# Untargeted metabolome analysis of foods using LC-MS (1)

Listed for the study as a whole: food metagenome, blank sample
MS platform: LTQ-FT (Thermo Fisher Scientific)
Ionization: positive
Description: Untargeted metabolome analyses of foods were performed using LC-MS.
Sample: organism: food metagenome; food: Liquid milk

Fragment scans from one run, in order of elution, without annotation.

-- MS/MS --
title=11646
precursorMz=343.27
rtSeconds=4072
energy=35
325.3166;1.00

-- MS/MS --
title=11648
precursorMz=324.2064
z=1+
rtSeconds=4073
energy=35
268.1565;1.00

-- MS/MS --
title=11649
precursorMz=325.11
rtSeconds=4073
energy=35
307.2739;0.19
300.3428;0.04
289.1501;0.25
271.0649;0.05
269.1869;1.00
268.1377;0.81
259.0899;0.06
209.1054;0.04
94.9025;0.05

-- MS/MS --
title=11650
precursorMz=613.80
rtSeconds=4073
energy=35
596.3972;0.62
595.2195;0.34
590.8593;0.63
567.1650;0.31
553.5121;0.53
540.5112;1.00
440.9690;0.30
425.1232;0.67
356.9326;0.33
315.2412;0.32

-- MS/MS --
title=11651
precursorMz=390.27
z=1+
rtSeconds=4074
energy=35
380.7554;0.06
372.9217;0.30
355.4253;0.36
354.7723;0.05
341.3110;1.00

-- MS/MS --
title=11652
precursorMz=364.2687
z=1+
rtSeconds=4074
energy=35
347.2236;0.94
305.1421;1.00
277.2547;0.78
206.7650;0.31
203.0564;0.93
189.8843;0.13
180.8310;0.76
167.0920;0.45
155.0247;0.16
137.0448;0.47

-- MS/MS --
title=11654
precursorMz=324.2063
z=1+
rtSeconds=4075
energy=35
268.1524;1.00

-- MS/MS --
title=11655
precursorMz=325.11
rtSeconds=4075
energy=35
307.0926;0.37
288.7405;0.50
269.2001;1.00
268.1931;0.26
258.8304;0.12
211.8076;0.08
180.0840;0.12
163.0144;0.15

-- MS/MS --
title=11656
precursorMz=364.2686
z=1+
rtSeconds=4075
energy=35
347.2669;0.94
346.3432;0.72
323.1667;0.19
317.3361;0.23
315.3188;0.46
305.2389;1.00
270.8079;0.14
233.1142;0.21
173.1632;0.21
168.9623;0.17

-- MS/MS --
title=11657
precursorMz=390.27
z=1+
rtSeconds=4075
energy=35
372.9430;0.39
371.4469;0.07
358.7785;0.07
355.2379;0.39
341.2676;1.00
337.4147;0.05
301.9950;0.10
261.1867;0.06
207.1650;0.09
154.9990;0.05

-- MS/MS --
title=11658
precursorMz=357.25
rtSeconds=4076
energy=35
339.8537;0.07
339.1902;1.00
326.3763;0.05
311.2350;0.04
259.1974;0.09
241.2028;0.06

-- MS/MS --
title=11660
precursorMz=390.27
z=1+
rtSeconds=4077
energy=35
380.8893;0.07
373.2110;0.12
359.1432;0.10
355.2887;0.41
349.0501;0.04
341.3710;1.00
337.3776;0.08

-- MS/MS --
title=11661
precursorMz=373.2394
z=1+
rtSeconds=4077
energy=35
363.7361;0.21
356.1129;0.10
355.2166;1.00
337.3330;0.44
324.2908;0.06
281.0078;0.05
279.3382;0.42
271.1457;0.05
233.2221;0.24
189.0680;0.08

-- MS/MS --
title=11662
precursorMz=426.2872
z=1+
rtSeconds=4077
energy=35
409.4975;0.14
408.1488;1.00
385.2503;0.07
381.7208;0.18
373.2524;0.33
351.9976;0.09
324.2207;0.40
227.2565;0.33
211.2218;0.21
136.8939;0.29

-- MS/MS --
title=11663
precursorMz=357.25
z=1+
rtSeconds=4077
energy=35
339.3485;1.00
338.7036;0.07
321.2454;0.15
296.9293;0.05
281.1960;0.06
169.9223;0.04

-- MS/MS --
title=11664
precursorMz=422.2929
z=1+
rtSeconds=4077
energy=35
405.1885;0.34
404.3868;0.48
381.0501;0.27
373.1985;0.26
355.3094;0.58
337.2845;1.00
319.3553;0.37
311.2610;0.41
283.1006;0.25
253.2871;0.33

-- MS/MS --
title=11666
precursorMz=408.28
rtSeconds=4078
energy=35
391.3971;0.39
372.1877;0.13
364.1067;0.12
359.1882;1.00
358.1963;0.09
341.3958;0.42
323.3285;0.20
285.1059;0.15
255.1359;0.09
169.1655;0.10

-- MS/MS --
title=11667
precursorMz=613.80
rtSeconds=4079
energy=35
595.4058;0.67
593.1766;1.00
585.1673;0.63
570.1420;0.86
552.4067;0.59
529.5217;0.38
490.1331;0.66
488.7941;0.98
479.4345;0.78
415.2757;0.47

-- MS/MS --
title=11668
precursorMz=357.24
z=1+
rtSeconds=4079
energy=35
339.3311;1.00
321.3307;0.08
305.3633;0.10

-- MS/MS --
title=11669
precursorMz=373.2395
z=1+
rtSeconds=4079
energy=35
355.2426;1.00
337.1652;0.38
327.1002;0.05
282.0764;0.09
280.9555;0.07
265.1863;0.07
122.8421;0.05

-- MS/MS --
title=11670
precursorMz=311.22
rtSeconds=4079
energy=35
293.2422;1.00
275.1067;0.27
268.8986;0.05
250.8705;0.04
185.1160;0.06
183.1375;0.05

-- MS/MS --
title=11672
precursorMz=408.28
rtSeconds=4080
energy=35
391.2490;0.57
390.3454;1.00
361.9560;0.08
359.2510;0.29
349.1301;0.22
337.1793;0.34
323.1082;0.40
292.2755;0.39
269.1592;0.11
265.3315;0.34

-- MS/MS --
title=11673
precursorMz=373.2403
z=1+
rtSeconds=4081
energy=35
356.0151;0.40
355.1966;1.00
353.3603;0.17
342.3667;0.11
327.0323;0.10
312.8742;0.16
299.2685;0.14
280.9751;0.11
158.8795;0.11
146.8686;0.09

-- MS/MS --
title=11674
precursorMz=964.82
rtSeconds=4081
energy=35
898.3527;0.19
875.8816;1.00
771.7252;0.39
686.1937;0.80
654.5302;0.37
614.4683;0.15

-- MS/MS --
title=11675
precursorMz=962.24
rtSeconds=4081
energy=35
933.6199;1.00
274.2555;0.64

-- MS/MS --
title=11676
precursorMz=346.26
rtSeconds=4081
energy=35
322.8917;0.41
315.0024;0.20
310.2588;0.33
303.0307;0.24
300.8189;0.19
297.2468;0.76
275.2270;1.00
269.2505;0.20
221.1750;0.22
145.1330;0.32

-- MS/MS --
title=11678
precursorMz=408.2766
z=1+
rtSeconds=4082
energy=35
391.3871;0.32
390.3393;1.00
337.1461;0.08
311.3189;0.08
246.2397;0.12
241.3049;0.09
213.0035;0.09
211.0379;0.11
169.1468;0.14
126.9928;0.11

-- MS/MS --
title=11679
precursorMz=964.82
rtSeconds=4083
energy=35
946.8715;0.42
864.0765;0.49
789.2654;0.33
762.5663;0.20
743.6071;0.60
654.8654;0.33
627.1854;0.74
605.4843;0.59
456.9142;0.31
292.1683;1.00

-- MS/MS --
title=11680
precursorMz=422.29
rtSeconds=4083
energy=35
405.3103;0.16
400.9746;0.17
391.3426;0.12
386.9160;0.25
380.9023;0.23
379.3554;0.34
337.3038;1.00
301.2509;0.14
285.2255;0.24
239.2729;0.11

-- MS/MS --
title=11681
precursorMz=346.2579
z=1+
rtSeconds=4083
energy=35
329.0165;0.16
328.3940;1.00
314.9938;0.21
311.1627;0.32
310.0064;0.17
293.3406;0.27
279.1488;0.18
265.1389;0.15
251.2451;0.21
196.8008;0.12

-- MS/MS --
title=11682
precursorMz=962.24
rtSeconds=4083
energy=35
937.2427;0.27
925.6295;1.00
893.5157;0.16
812.7998;0.21
727.3720;0.31
678.1061;0.53
469.4149;0.26

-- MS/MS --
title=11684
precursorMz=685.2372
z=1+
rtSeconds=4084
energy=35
667.2573;1.00
626.8964;0.22
605.1514;0.17
600.6353;0.17
596.0038;0.30
549.7909;0.17
467.0534;0.25
401.3752;0.24
322.2424;0.20
318.8289;0.16

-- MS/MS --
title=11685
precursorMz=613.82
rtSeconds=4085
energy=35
604.7357;0.44
598.8735;1.00
579.3642;0.94
568.0622;0.56
566.9926;0.49
549.9836;0.57
547.7065;0.44
534.1635;0.59
526.4825;0.64
245.1137;0.42

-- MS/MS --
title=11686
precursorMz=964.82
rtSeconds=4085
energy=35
958.9189;1.00
795.0613;0.67
686.8824;0.59
629.6227;0.28

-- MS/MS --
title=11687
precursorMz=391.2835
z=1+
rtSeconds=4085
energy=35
374.2155;0.37
361.6514;1.00
343.2707;0.40
306.3159;0.39
297.3676;0.37
280.1674;0.86
279.3302;0.54
261.2176;0.73
167.0616;0.30
148.9699;0.90

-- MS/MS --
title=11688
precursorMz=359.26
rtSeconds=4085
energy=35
341.2220;1.00
323.2822;0.12
251.1731;0.08

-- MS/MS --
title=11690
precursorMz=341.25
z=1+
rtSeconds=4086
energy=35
323.3529;1.00
247.2961;0.05

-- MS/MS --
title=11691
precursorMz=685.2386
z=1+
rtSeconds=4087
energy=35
667.7932;0.50
648.4805;1.00
625.5974;0.33
589.0184;0.29
580.3322;0.82
578.3354;0.63
566.4435;0.35
395.1604;0.27
368.9540;0.50
340.2224;0.65

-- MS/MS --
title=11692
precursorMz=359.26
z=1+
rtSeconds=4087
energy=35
341.2383;1.00

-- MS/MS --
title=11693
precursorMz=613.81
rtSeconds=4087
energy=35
578.2007;0.36
577.2911;0.29
553.0420;1.00
533.3636;0.28
491.3188;0.67
479.3474;0.34
453.1410;0.57
411.4118;0.87
391.3239;0.98
249.2444;0.50

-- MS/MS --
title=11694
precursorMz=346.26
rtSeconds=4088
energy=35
328.2543;1.00
297.3412;0.59
279.0796;0.21
269.1367;0.39
267.0758;0.40
241.2574;0.15
211.0261;0.12
199.0966;0.26
193.0159;0.25
119.0543;0.12

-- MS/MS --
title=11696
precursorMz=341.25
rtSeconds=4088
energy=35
323.9375;0.04
323.2507;1.00
305.2299;0.06
247.3110;0.08

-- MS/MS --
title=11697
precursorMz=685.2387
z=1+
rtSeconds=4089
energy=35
644.2555;1.00
537.6913;0.84
277.2410;0.65

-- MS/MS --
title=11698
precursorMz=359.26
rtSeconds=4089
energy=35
341.2773;1.00
323.2247;0.21
318.2710;0.05
309.8952;0.06
251.1598;0.06
227.1264;0.05

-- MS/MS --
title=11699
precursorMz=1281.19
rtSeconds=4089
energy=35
1224.9695;0.12
1216.8658;1.00
1209.0146;0.13
690.0553;0.31
679.9957;0.68

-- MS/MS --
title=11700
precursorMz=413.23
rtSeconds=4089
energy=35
395.4383;1.00
353.1786;0.29
325.1817;0.20
283.2023;0.24
282.0998;0.17
275.3005;0.44
268.3171;0.24
265.0856;0.15
240.0363;0.27
212.2585;0.32

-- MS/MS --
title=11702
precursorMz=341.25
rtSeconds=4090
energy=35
323.2885;1.00
305.2999;0.13
247.2294;0.06
239.2013;0.07

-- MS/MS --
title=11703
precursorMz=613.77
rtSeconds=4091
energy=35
599.7853;0.57
596.1214;1.00
567.3918;0.76
559.0320;0.86
518.7948;0.51
455.3030;0.73
425.2489;0.49
399.1417;0.88
396.9275;0.39
271.1148;0.50

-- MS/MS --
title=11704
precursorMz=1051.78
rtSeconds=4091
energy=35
1041.4113;0.64
1034.3313;0.69
997.9514;0.59
991.8931;1.00

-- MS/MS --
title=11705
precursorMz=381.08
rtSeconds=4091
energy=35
363.3593;1.00
362.7573;0.44
339.3868;0.23
323.2004;0.33
321.1272;0.18
303.2540;0.19
253.0989;0.22
252.2341;0.14
243.2428;0.16
164.9994;0.14

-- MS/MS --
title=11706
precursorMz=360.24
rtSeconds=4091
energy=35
343.0944;0.39
342.3262;0.89
329.1529;0.18
325.1208;0.75
324.3334;1.00
307.3048;0.19
289.1210;0.35
249.0143;0.24
231.1925;0.46
126.8412;0.30

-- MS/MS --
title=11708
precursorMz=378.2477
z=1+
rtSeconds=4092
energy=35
361.3726;0.40
359.7940;1.00
332.8437;0.14
249.2134;0.15
223.1233;0.11
213.0006;0.19
201.1490;0.13
169.0939;0.31
165.0670;0.20
151.0849;0.26

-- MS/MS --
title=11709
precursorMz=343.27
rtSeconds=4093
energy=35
325.2690;1.00

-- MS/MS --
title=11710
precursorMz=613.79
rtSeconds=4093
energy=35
596.4935;0.26
595.2882;1.00
582.3025;0.30
578.6539;0.34
576.9767;0.11
540.1926;0.16
528.0599;0.41
459.5181;0.51
359.3920;0.17

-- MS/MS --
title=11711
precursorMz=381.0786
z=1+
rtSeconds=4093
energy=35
362.8297;1.00
352.3296;0.13
344.7896;0.24
335.1825;0.43
323.2022;0.25
320.9077;0.23
292.0371;0.24
247.1818;0.15
246.0552;0.29
211.1657;0.13

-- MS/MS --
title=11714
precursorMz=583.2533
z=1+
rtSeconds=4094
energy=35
566.4312;0.14
565.4368;0.18
539.3892;0.12
523.5424;0.08
510.4451;0.06
461.4384;0.08
393.2811;0.05
299.2650;0.09
297.2017;1.00
269.1117;0.07

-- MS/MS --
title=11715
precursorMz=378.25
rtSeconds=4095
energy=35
360.9890;1.00
327.1573;0.19
289.3003;0.15
267.8718;0.21
255.2386;0.12
164.8965;0.26
152.9315;0.11
143.1248;0.11
137.1117;0.25
109.0976;0.19

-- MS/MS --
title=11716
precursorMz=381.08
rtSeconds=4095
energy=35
364.3858;0.08
363.3141;1.00
362.3013;0.11
353.3241;0.06
345.4071;0.07
335.2540;0.26
298.2138;0.10
293.1692;0.10
230.1577;0.04
144.8933;0.12

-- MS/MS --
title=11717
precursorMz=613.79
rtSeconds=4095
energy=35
596.9372;0.30
594.6854;0.19
577.2869;0.19
553.2941;1.00
552.1946;0.34
443.2442;0.62
432.5317;0.21
253.0832;0.42

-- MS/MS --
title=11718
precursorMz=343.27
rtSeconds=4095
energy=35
325.2625;1.00

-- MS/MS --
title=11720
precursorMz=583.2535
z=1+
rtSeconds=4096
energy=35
566.1517;0.07
565.1516;0.50
539.6946;0.09
510.2264;0.08
298.7491;0.08
297.1161;1.00
279.0891;0.08
253.1950;0.05

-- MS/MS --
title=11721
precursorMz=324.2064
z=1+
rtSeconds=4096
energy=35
268.1599;1.00

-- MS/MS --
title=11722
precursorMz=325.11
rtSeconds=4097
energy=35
307.1533;0.20
289.0505;0.10
269.2324;0.49
268.1774;1.00

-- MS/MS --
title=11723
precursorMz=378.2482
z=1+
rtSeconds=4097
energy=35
361.0445;1.00
360.0137;0.62
354.8427;0.18
342.8515;0.57
329.2285;0.38
289.0863;0.20
255.2003;0.31
253.1687;0.14
192.9911;0.20
183.1555;0.24

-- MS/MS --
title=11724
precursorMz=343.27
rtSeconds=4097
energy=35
325.2567;1.00
307.1578;0.08
265.1157;0.05
206.1038;0.04

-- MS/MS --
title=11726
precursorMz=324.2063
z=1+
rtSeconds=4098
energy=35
268.1536;1.00

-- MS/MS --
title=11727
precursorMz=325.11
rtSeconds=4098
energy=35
307.1756;0.44
289.2584;0.16
270.9614;0.11
269.2595;1.00
268.1797;0.99
253.2944;0.04
239.2315;0.04

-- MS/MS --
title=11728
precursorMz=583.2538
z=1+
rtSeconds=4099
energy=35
566.4174;0.16
565.4059;0.21
540.3390;0.07
539.4720;0.07
299.2325;0.12
298.1662;0.30
297.1667;1.00

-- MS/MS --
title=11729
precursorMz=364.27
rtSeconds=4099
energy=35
347.1060;1.00
346.2427;0.68
329.2407;0.18
326.2061;0.16
313.2961;0.17
305.1711;0.75
287.0530;0.31
224.8942;0.21
203.2389;0.39
186.9393;0.16

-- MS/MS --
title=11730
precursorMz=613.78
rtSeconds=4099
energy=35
595.2219;0.70
577.7053;0.34
571.1490;0.58
548.8969;1.00
473.3168;0.47
469.0581;0.13
323.2585;0.32
297.2183;0.26
281.2299;0.35

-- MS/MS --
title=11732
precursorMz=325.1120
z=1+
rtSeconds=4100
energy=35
307.2443;0.30
288.9649;0.30
270.8039;0.06
269.2064;1.00
268.1303;0.85
163.0039;0.05

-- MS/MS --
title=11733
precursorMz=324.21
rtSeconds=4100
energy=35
268.1460;1.00

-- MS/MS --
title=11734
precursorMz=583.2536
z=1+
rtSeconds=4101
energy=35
567.4183;0.09
566.3179;0.16
565.4445;0.24
540.2136;0.06
524.0036;0.05
430.1654;0.05
299.2039;0.21
298.2570;0.27
297.1819;1.00
238.1900;0.09

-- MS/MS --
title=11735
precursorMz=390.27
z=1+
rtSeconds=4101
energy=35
359.3224;0.09
355.3670;0.47
354.7531;0.18
341.2375;1.00
337.0538;0.14
253.0011;0.06
193.0494;0.06
185.0959;0.06
173.1620;0.05

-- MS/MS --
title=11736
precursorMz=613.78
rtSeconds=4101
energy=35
579.4870;0.50
575.1331;0.73
528.0641;1.00
439.4659;0.89
413.3975;0.93

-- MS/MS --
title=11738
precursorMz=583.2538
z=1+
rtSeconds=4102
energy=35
566.4350;0.32
565.4647;0.15
540.3909;0.08
539.2495;0.06
300.3062;0.05
298.2167;0.58
297.1845;1.00
270.2445;0.06
238.1446;0.08
237.0425;0.09

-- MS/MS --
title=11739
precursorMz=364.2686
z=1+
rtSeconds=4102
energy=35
347.1323;0.57
346.3469;0.31
344.2269;0.21
318.1580;0.15
317.2603;0.12
305.1834;1.00
298.1520;0.16
247.2910;0.23
202.9059;0.17
123.0868;0.18

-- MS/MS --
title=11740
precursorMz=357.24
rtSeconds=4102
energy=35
339.2183;1.00
321.1661;0.09

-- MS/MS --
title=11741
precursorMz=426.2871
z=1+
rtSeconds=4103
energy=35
408.2978;1.00
390.7473;0.84
384.8752;0.12
373.3124;0.53
345.6561;0.70
319.0559;0.12
301.1985;0.31
263.9294;0.24
253.2129;0.12
177.0710;0.20

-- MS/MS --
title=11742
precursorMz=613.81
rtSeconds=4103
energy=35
577.8431;0.82
541.5506;0.83
524.9410;0.54
409.2266;1.00
397.2955;0.98
359.3355;0.66

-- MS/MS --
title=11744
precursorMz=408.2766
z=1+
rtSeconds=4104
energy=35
391.1250;0.81
390.1416;1.00
367.0771;0.33
355.1982;0.41
341.2042;0.28
307.0115;0.44
283.2031;0.12
271.1102;0.18
257.1866;0.16
229.2069;0.12

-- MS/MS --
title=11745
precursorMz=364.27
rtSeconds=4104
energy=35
345.9838;0.20
329.1927;0.07
320.3173;0.21
319.0338;0.09
304.9880;1.00
287.1429;0.12
238.9267;0.13
185.0438;0.11

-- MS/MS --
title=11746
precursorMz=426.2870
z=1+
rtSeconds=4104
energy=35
408.8172;0.06
395.3130;0.12
389.8470;0.05
385.0060;0.12
373.2459;1.00
339.4047;0.09
336.7410;0.05
256.2796;0.21
170.9444;0.13

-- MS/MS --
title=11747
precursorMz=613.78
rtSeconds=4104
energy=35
596.8412;0.31
591.4122;1.00
577.2610;0.50
523.2885;0.47
478.9978;0.35
347.3828;0.25
341.1140;0.67

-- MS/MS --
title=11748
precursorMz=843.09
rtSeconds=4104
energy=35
824.2200;1.00
817.2711;0.44
784.7846;0.45
771.1882;0.46
716.8279;0.29
662.3234;0.77
632.9157;0.36
625.6757;0.30

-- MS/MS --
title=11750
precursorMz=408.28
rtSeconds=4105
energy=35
391.2309;0.49
390.1687;0.85
373.2687;0.29
365.2910;0.60
341.4083;1.00
297.3325;0.99
265.0603;0.19
255.1779;0.26
168.8316;0.64
124.9208;0.35

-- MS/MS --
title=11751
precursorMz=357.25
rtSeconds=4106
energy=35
339.2837;1.00
269.1982;0.04
245.2303;0.05

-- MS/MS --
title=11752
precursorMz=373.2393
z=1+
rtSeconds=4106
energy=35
355.3526;1.00
337.3213;0.10

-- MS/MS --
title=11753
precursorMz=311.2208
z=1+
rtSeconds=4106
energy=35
302.0186;0.11
293.2072;1.00
275.2908;0.12
267.1336;0.04
251.2834;0.07
211.1950;0.05

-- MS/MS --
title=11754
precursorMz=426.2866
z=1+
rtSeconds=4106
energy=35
408.0470;0.25
391.2703;0.19
390.4818;0.17
381.1804;0.06
373.1192;1.00
331.3524;0.07
311.2219;0.11
241.3032;0.06

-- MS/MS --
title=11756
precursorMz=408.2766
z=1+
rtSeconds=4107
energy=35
390.3907;1.00
377.3918;0.12
373.1992;0.07
359.3774;0.74
355.3703;0.20
337.3768;0.07
286.2876;0.16
256.7918;0.19
169.1834;0.04

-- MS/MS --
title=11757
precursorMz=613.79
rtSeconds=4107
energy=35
557.5213;0.76
321.2832;1.00

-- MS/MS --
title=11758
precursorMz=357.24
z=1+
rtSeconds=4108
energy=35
339.3029;1.00
321.2839;0.08

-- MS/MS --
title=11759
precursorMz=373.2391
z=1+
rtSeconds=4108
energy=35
355.3382;1.00
354.6947;0.07
337.2355;0.05
319.3095;0.06
241.1091;0.04

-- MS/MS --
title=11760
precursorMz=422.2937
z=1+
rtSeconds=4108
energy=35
412.9549;0.32
405.3369;0.59
404.2496;1.00
391.3292;0.13
386.7965;0.19
337.1101;0.47
327.3452;0.19
311.2331;0.34
265.2426;0.12
171.0562;0.13

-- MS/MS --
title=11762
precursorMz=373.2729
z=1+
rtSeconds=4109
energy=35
355.2863;1.00
337.3194;0.08

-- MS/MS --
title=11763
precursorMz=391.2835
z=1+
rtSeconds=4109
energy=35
375.1197;0.58
343.0197;0.74
325.3090;0.34
323.0827;0.39
291.2751;0.33
279.8949;0.69
278.8882;0.35
237.2823;0.31
168.0442;0.40
148.9347;1.00

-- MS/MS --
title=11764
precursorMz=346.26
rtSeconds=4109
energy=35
328.0204;0.67
310.2382;0.26
293.2955;0.61
279.3406;0.18
257.2289;0.24
252.7666;0.41
252.1279;0.31
213.9241;0.28
155.0717;1.00
150.9812;0.17

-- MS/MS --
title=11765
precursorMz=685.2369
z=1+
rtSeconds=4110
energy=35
667.4128;1.00
560.7211;0.51
524.0717;0.54
501.1382;0.99

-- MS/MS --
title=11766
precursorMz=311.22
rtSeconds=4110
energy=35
293.1419;1.00
274.9960;0.14
265.1830;0.07
251.0357;0.09
240.9790;0.04
236.9971;0.04
210.9673;0.08

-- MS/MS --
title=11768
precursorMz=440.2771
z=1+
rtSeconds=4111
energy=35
422.3570;1.00
404.9259;0.06
220.8136;0.06
183.9690;0.31

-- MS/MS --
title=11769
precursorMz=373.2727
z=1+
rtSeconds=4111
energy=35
355.2910;1.00
337.3139;0.11

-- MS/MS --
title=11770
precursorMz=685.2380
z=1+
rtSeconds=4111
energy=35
610.4225;0.40
568.4367;0.70
350.1334;1.00

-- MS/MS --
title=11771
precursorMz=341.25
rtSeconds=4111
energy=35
323.2843;1.00

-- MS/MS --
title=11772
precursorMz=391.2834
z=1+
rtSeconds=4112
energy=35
374.2881;0.76
356.3342;0.84
343.8038;0.16
343.0002;0.26
334.1920;0.38
267.9789;0.14
261.7678;1.00
150.0469;0.41
149.0676;0.83
125.0708;0.33

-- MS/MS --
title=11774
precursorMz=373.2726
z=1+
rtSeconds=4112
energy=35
355.3053;1.00
337.3738;0.13

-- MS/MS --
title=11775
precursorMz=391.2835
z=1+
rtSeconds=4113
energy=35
383.6528;0.28
377.6544;0.19
375.4277;0.29
374.2265;0.95
372.1480;0.54
343.2527;0.69
332.2628;0.26
279.2681;1.00
148.9684;0.40
139.0600;0.43

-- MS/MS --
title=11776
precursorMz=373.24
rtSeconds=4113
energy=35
355.3394;1.00
337.4121;0.08
319.2887;0.05

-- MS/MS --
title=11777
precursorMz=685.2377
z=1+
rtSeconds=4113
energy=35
667.8618;0.53
661.3362;1.00
569.7156;0.24
439.3518;0.36
353.9038;0.28
323.2159;0.39

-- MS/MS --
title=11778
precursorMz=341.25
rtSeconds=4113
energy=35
323.2937;1.00
247.1276;0.07

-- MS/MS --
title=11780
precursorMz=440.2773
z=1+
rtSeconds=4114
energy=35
422.2899;1.00
183.9078;0.24

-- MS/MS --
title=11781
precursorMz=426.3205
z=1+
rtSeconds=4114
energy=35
391.2139;0.11
373.2000;1.00
355.3525;0.16

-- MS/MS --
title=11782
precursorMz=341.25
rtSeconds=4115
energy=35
323.3201;1.00

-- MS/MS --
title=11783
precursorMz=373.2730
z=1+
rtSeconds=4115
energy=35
356.3003;1.00
213.1986;0.04

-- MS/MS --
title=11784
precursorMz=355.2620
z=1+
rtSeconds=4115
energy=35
337.2862;1.00
277.0358;0.06
259.3071;0.07
255.2380;0.14
245.1187;0.14
241.2479;0.15
227.0917;0.19
199.1010;0.07
159.1951;0.07
144.9280;0.07

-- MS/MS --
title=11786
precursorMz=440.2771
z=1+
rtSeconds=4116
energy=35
422.3509;1.00
184.0960;0.25

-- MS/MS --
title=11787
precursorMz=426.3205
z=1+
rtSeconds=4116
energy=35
390.9080;0.15
373.2956;1.00
355.4016;0.15

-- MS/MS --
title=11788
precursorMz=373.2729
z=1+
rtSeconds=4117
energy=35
356.3220;1.00
338.2951;0.10
325.1194;0.06
320.3019;0.05
